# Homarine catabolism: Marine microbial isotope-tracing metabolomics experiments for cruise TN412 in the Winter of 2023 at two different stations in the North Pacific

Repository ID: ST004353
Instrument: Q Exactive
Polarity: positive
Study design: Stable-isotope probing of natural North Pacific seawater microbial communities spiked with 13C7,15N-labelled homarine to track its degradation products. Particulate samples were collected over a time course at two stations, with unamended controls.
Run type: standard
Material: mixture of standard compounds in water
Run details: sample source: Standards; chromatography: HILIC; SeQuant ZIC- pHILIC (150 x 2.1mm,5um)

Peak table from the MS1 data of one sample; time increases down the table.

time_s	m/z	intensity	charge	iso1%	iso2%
527	73.533	3.4e4	-	-	-
528	126.055	1.6e5	-	-	-
528	168.066	1.6e5	-	-	-
528	94.041	1.3e5	-	-	-
528	189.087	1.1e5	-	-	-
528	245.090	8.6e4	-	-	-
528	130.050	5.4e4	-	-	-
528	539.132	5.2e4	-	-	-
528	260.053	4.6e4	-	-	-
528	165.051	3.8e4	-	-	-
528	200.122	3.8e4	-	-	-
528	455.167	3.3e4	-	-	-
528	323.067	3.2e4	-	-	-
528	91.051	2.8e4	-	-	-
528	206.028	2.7e4	-	-	-
529	455.182	2.4e5	1	23	-
529	113.048	2.3e5	-	-	-
529	465.184	1.0e5	-	-	-
529	348.116	9.7e4	-	-	-
529	95.050	6.4e4	-	-	-
529	127.039	3.1e4	-	-	-
529	149.117	3.0e4	-	-	-
529	225.072	2.9e4	-	-	-
530	307.089	8.6e4	-	-	-
530	109.029	4.4e4	-	-	-
530	227.150	3.4e4	-	-	-
531	102.067	2.4e5	-	-	-
531	195.088	1.1e5	-	-	-
531	94.547	8.7e4	-	-	-
531	84.045	8.3e4	-	-	-
531	103.051	5.9e4	-	-	-
531	69.045	5.8e4	-	-	-
531	142.098	4.9e4	-	-	-
531	231.135	4.5e4	-	-	-
531	217.089	4.1e4	-	-	-
531	347.081	2.9e4	-	-	-
531	230.140	2.6e4	-	-	-
532	149.082	2.5e5	-	-	-
532	113.071	2.1e5	-	-	-
532	152.082	2.0e5	-	-	-
532	138.066	1.8e5	-	-	-
532	85.077	1.7e5	-	-	-
532	117.066	1.7e5	-	-	-
532	150.078	1.6e5	-	-	-
532	156.077	1.6e5	-	-	-
532	165.077	1.5e5	-	-	-
532	166.098	1.5e5	-	-	-
532	167.093	1.4e5	-	-	-
532	164.093	1.4e5	-	-	-
532	232.120	1.4e5	-	-	-
532	108.056	1.4e5	-	-	-
532	176.093	1.3e5	-	-	-
532	109.076	1.2e5	-	-	-
532	128.082	1.1e5	-	-	-
532	114.067	1.1e5	-	-	-
532	134.072	1.1e5	-	-	-
532	100.040	1.0e5	-	-	-
532	100.051	9.9e4	-	-	-
532	165.114	9.7e4	-	-	-
532	139.098	9.6e4	-	-	-
532	127.087	9.4e4	-	-	-
532	153.077	9.2e4	-	-	-
532	111.092	8.7e4	-	-	-
532	96.056	8.6e4	-	-	-
532	89.072	8.6e4	-	-	-
532	114.055	8.4e4	-	-	-
532	173.082	8.0e4	-	-	-
532	135.067	7.4e4	-	-	-
532	129.066	7.2e4	-	-	-
532	139.087	7.1e4	-	-	-
532	150.066	7.1e4	-	-	-
532	233.113	7.1e4	-	-	-
532	184.108	6.7e4	-	-	-
532	141.066	5.7e4	-	-	-
532	126.103	5.3e4	-	-	-
532	162.077	5.0e4	-	-	-
532	236.114	4.8e4	-	-	-
532	125.091	4.4e4	-	-	-
532	72.045	4.2e4	-	-	-
532	120.056	3.8e4	-	-	-
532	128.071	2.8e4	-	-	-
533	139.050	6.9e4	-	-	-
533	107.071	4.2e4	-	-	-
534	105.070	1.2e5	-	-	-
534	164.982	2.9e4	-	-	-
534	116.002	2.8e4	-	-	-
535	172.097	3.3e4	-	-	-
536	122.081	2.0e5	-	-	-
536	106.087	1.1e5	-	-	-
536	417.124	5.0e4	-	-	-
537	101.026	5.2e4	-	-	-
537	118.035	2.9e4	-	-	-
538	135.102	4.4e4	-	-	-
540	135.030	2.3e5	-	-	-
540	197.115	1.3e5	-	-	-
540	105.070	9.1e4	-	-	-
540	395.129	5.9e4	-	-	-
540	112.175	4.2e4	-	-	-
540	291.069	3.2e4	-	-	-
540	168.044	2.7e4	-	-	-
541	255.120	1.2e5	-	-	-
541	276.093	4.6e4	-	-	-
541	111.040	4.3e4	-	-	-
541	175.036	3.7e4	-	-	-
542	136.087	2.8e5	-	-	-
542	126.066	2.6e5	-	-	-
542	151.098	2.3e5	-	-	-
542	149.082	1.7e5	-	-	-
542	99.067	1.6e5	-	-	-
542	102.067	1.5e5	-	-	-
542	176.093	1.5e5	-	-	-
542	138.066	1.4e5	-	-	-
542	167.093	1.3e5	-	-	-
542	108.056	1.3e5	-	-	-
542	164.093	1.3e5	-	-	-
542	166.098	1.2e5	-	-	-
542	128.082	1.2e5	-	-	-
542	117.066	1.1e5	-	-	-
542	256.079	1.0e5	-	-	-
542	110.035	1.0e5	-	-	-
542	135.067	9.6e4	-	-	-
542	114.067	9.4e4	-	-	-
542	109.076	9.3e4	-	-	-
542	139.098	7.2e4	-	-	-
542	148.087	6.8e4	-	-	-
542	142.061	6.7e4	-	-	-
542	144.077	5.5e4	-	-	-
542	120.056	4.9e4	-	-	-
542	84.064	4.2e4	-	-	-
542	91.051	3.3e4	-	-	-
542	87.064	2.9e4	-	-	-
543	94.547	4.8e4	-	-	-
543	216.095	4.7e4	-	-	-
543	190.013	1.8e5	-	-	-
543	325.088	1.5e5	-	-	-
543	303.106	1.1e5	-	-	-
543	153.041	7.4e4	-	-	-
543	213.110	7.0e4	-	-	-
543	192.138	3.4e4	-	-	-
543	215.065	3.2e4	-	-	-
543	150.027	2.9e4	-	-	-
543	239.985	2.8e4	-	-	-
546	85.077	2.2e5	-	-	-
546	113.110	1.5e5	-	-	-
546	103.087	1.5e5	-	-	-
546	333.082	5.4e4	-	-	-
546	163.076	3.8e4	-	-	-
546	67.042	3.2e4	-	-	-
546	120.066	2.8e4	-	-	-
547	290.269	3.4e4	-	-	-
548	392.288	4.3e4	-	-	-
549	102.128	8.6e4	-	-	-
549	259.008	3.3e4	-	-	-
549	199.181	2.8e4	-	-	-
549	186.186	2.7e4	-	-	-
551	98.985	3.6e4	-	-	-
551	341.104	3.4e4	-	-	-
552	172.097	2.9e4	-	-	-
552	63.064	2.7e4	-	-	-
554	339.264	3.4e4	-	-	-
554	83.537	2.8e4	-	-	-
555	94.546	6.6e4	-	-	-
555	212.139	5.7e4	-	-	-
555	260.053	4.1e4	-	-	-
555	354.099	3.6e4	-	-	-
555	297.049	3.5e4	-	-	-
555	153.139	2.8e4	-	-	-
555	203.034	1.5e5	-	-	-
555	93.022	1.1e5	-	-	-
555	315.158	6.6e4	-	-	-
555	302.051	6.5e4	-	-	-
555	180.159	6.0e4	-	-	-
555	383.218	4.4e4	-	-	-
555	399.109	4.2e4	-	-	-
555	222.113	3.5e4	-	-	-
555	124.004	3.2e4	-	-	-
555	465.170	3.2e4	-	-	-
555	97.089	3.0e4	-	-	-
555	175.119	2.9e4	-	-	-
555	123.007	2.9e4	-	-	-
556	351.126	1.1e5	-	-	-
556	185.096	7.0e4	-	-	-
556	455.167	5.0e4	-	-	-
556	141.037	4.1e4	-	-	-
556	184.002	3.7e4	-	-	-
556	342.064	3.5e4	-	-	-
556	201.091	3.0e4	-	-	-
556	390.018	2.8e4	-	-	-
557	244.060	2.1e5	1	21	24
557	373.108	8.4e4	-	-	-
557	243.026	5.0e4	-	-	-
557	260.038	3.8e4	-	-	-
557	215.082	3.6e4	-	-	-
557	226.180	3.4e4	-	-	-
558	268.104	2.8e5	-	-	-
558	137.046	2.7e5	-	-	-
558	123.056	2.4e5	-	-	-
558	87.092	2.3e5	-	-	-
558	141.066	2.2e5	-	-	-
558	100.040	2.2e5	-	-	-
558	233.114	2.2e5	-	-	-
558	82.538	2.0e5	-	-	-
558	236.114	2.0e5	-	-	-
558	105.070	2.0e5	-	-	-
558	135.067	1.9e5	-	-	-
558	87.056	1.9e5	-	-	-
558	172.109	1.8e5	-	-	-
558	129.066	1.8e5	-	-	-
558	111.067	1.7e5	-	-	-
558	195.124	1.7e5	-	-	-
558	103.087	1.6e5	-	-	-
558	157.097	1.4e5	-	-	-
558	244.119	1.3e5	-	-	-
558	139.062	1.3e5	-	-	-
558	273.147	1.3e5	-	-	-
558	144.077	1.1e5	-	-	-
558	84.045	1.0e5	-	-	-
558	270.148	1.0e5	-	-	-
558	141.114	1.0e5	-	-	-
558	103.051	8.7e4	-	-	-
558	114.055	8.2e4	-	-	-
558	105.067	7.5e4	-	-	-
558	230.140	7.1e4	-	-	-
558	226.108	6.9e4	-	-	-
558	93.045	6.8e4	-	-	-
558	72.045	6.1e4	-	-	-
558	168.069	5.4e4	-	-	-
558	82.066	4.7e4	-	-	-
558	130.086	4.7e4	-	-	-
558	105.045	4.6e4	-	-	-
559	162.020	2.1e5	-	-	-
559	250.051	9.1e4	-	-	-
559	279.068	6.8e4	-	-	-
559	221.044	5.8e4	-	-	-
559	202.000	4.6e4	-	-	-
559	219.011	3.1e4	-	-	-
560	243.101	5.8e4	-	-	-
561	373.095	3.7e4	-	-	-
561	184.046	2.7e4	-	-	-
562	234.185	3.7e4	-	-	-
562	165.051	2.9e4	-	-	-
562	154.086	2.9e4	-	-	-
562	368.098	2.8e4	-	-	-
563	340.349	2.8e4	-	-	-
564	118.035	3.5e4	-	-	-
564	175.119	3.2e4	-	-	-
564	343.296	3.1e4	-	-	-
565	126.066	2.8e5	-	-	-
565	136.087	2.0e5	-	-	-
565	151.098	1.8e5	-	-	-
565	99.067	1.7e5	-	-	-
565	149.082	1.6e5	-	-	-
565	154.098	1.6e5	-	-	-
565	165.114	1.4e5	-	-	-
565	138.066	1.3e5	-	-	-
565	150.078	1.3e5	-	-	-
565	167.093	1.3e5	-	-	-
565	117.066	1.3e5	-	-	-
565	152.082	1.3e5	-	-	-
565	163.098	1.2e5	-	-	-
565	111.092	1.1e5	-	-	-
565	164.093	1.0e5	-	-	-
565	108.056	1.0e5	-	-	-
565	114.067	1.0e5	-	-	-
565	176.093	9.6e4	-	-	-
565	268.104	8.9e4	-	-	-
565	166.098	8.7e4	-	-	-
565	148.087	8.1e4	-	-	-
565	100.051	7.8e4	-	-	-
565	96.056	4.0e4	-	-	-
565	245.150	2.8e4	-	-	-
566	91.543	3.8e4	-	-	-
566	392.038	3.3e4	-	-	-
566	231.983	3.2e4	-	-	-
568	143.049	1.4e5	-	-	-
568	297.049	3.9e4	-	-	-
568	399.109	3.8e4	-	-	-
568	222.113	3.1e4	-	-	-
568	223.987	2.7e4	-	-	-
569	310.311	3.6e4	-	-	-
569	187.144	3.1e4	-	-	-
569	392.025	2.7e4	-	-	-
570	95.050	8.7e4	-	-	-
570	70.066	7.5e4	-	-	-
570	338.056	3.5e4	-	-	-
570	85.052	3.1e4	-	-	-
570	282.030	2.7e4	-	-	-
570	120.066	2.7e4	-	-	-
571	112.062	5.3e4	-	-	-
571	118.123	2.8e4	-	-	-
571	67.042	2.8e4	-	-	-
571	199.122	2.7e4	-	-	-
573	261.039	2.1e5	1	15	14
573	220.013	1.2e5	-	-	-
573	238.023	5.9e4	-	-	-
573	241.995	5.7e4	-	-	-
573	101.026	5.2e4	-	-	-
573	299.985	4.3e4	-	-	-
573	390.074	4.1e4	-	-	-
573	260.005	4.0e4	-	-	-
573	304.248	3.6e4	-	-	-
573	114.128	3.5e4	-	-	-
573	245.083	3.5e4	-	-	-
573	152.047	3.2e4	-	-	-
573	98.985	2.9e4	-	-	-
573	124.004	2.9e4	-	-	-
573	112.421	2.9e4	-	-	-
573	120.056	2.6e4	-	-	-
574	95.050	7.3e4	-	-	-
574	159.031	3.9e4	-	-	-
574	200.981	3.8e4	-	-	-
574	352.022	3.8e4	-	-	-
574	223.096	2.8e4	-	-	-
575	70.066	8.3e4	-	-	-
575	94.546	8.0e4	-	-	-
575	301.019	6.7e4	-	-	-
575	232.097	3.7e4	-	-	-
576	160.023	3.4e4	-	-	-
576	111.117	3.3e4	-	-	-
577	168.044	3.3e4	-	-	-
577	143.107	2.9e4	-	-	-
578	380.107	5.9e4	-	-	-
578	273.148	2.7e4	-	-	-
579	317.111	1.3e5	-	-	-
579	341.104	4.2e4	-	-	-
579	109.102	3.8e4	-	-	-
579	150.027	3.4e4	-	-	-
579	164.982	3.1e4	-	-	-
579	186.092	3.0e4	-	-	-
579	167.107	2.9e4	-	-	-
579	60.058	2.7e4	-	-	-
580	358.125	1.9e5	1	29	-
580	142.052	1.2e5	-	-	-
580	278.102	5.8e4	-	-	-
580	256.166	4.2e4	-	-	-
580	291.069	3.6e4	-	-	-
580	455.167	3.4e4	-	-	-
580	259.148	3.2e4	-	-	-
580	368.098	3.1e4	-	-	-
580	354.099	2.9e4	-	-	-
580	141.005	2.8e4	-	-	-
580	166.086	1.3e5	-	-	-
580	257.153	8.0e4	-	-	-
580	103.055	7.0e4	-	-	-
580	374.103	4.3e4	-	-	-
580	313.144	4.0e4	-	-	-
580	93.045	2.7e4	-	-	-
582	241.004	3.7e4	-	-	-
582	142.002	3.4e4	-	-	-
582	120.066	3.0e4	-	-	-
582	235.081	3.0e4	-	-	-
582	123.955	2.8e4	-	-	-
582	460.106	2.6e4	-	-	-
582	103.087	1.4e5	-	-	-
582	87.092	3.4e4	-	-	-
582	140.997	3.2e4	-	-	-
582	360.122	2.9e4	-	-	-
583	110.035	3.9e4	-	-	-
583	83.018	2.7e4	-	-	-
584	388.122	2.0e5	1	30	-
584	342.153	5.4e4	-	-	-
584	153.041	3.8e4	-	-	-
584	495.187	3.3e4	-	-	-
584	383.400	3.0e4	-	-	-
585	135.030	1.4e5	-	-	-
586	322.055	1.2e5	-	-	-
586	194.118	1.2e5	-	-	-
586	95.050	7.7e4	-	-	-
586	290.269	3.6e4	-	-	-
586	67.042	2.9e4	-	-	-
586	355.369	2.9e4	-	-	-
587	213.094	7.4e4	-	-	-
588	153.054	9.5e4	-	-	-
588	160.097	3.0e4	-	-	-
588	390.119	2.6e4	-	-	-
589	387.088	4.2e4	-	-	-
589	123.955	3.4e4	-	-	-
590	114.956	3.8e4	-	-	-
590	140.107	2.7e4	-	-	-
591	112.087	7.5e4	-	-	-
592	88.051	7.0e4	-	-	-
592	227.018	4.7e4	-	-	-
592	157.980	3.8e4	-	-	-
592	172.097	2.8e4	-	-	-
593	165.114	2.6e5	-	-	-
593	108.056	2.6e5	-	-	-
593	100.040	2.4e5	-	-	-
593	111.056	2.3e5	-	-	-
593	176.093	2.3e5	-	-	-
593	87.092	2.1e5	-	-	-
593	82.538	2.1e5	-	-	-
593	232.120	2.0e5	-	-	-
593	127.087	2.0e5	-	-	-
593	109.076	2.0e5	-	-	-
593	134.071	1.8e5	-	-	-
593	195.088	1.8e5	-	-	-
593	207.124	1.7e5	-	-	-
593	129.066	1.6e5	-	-	-
593	105.070	1.6e5	-	-	-
593	123.056	1.5e5	-	-	-
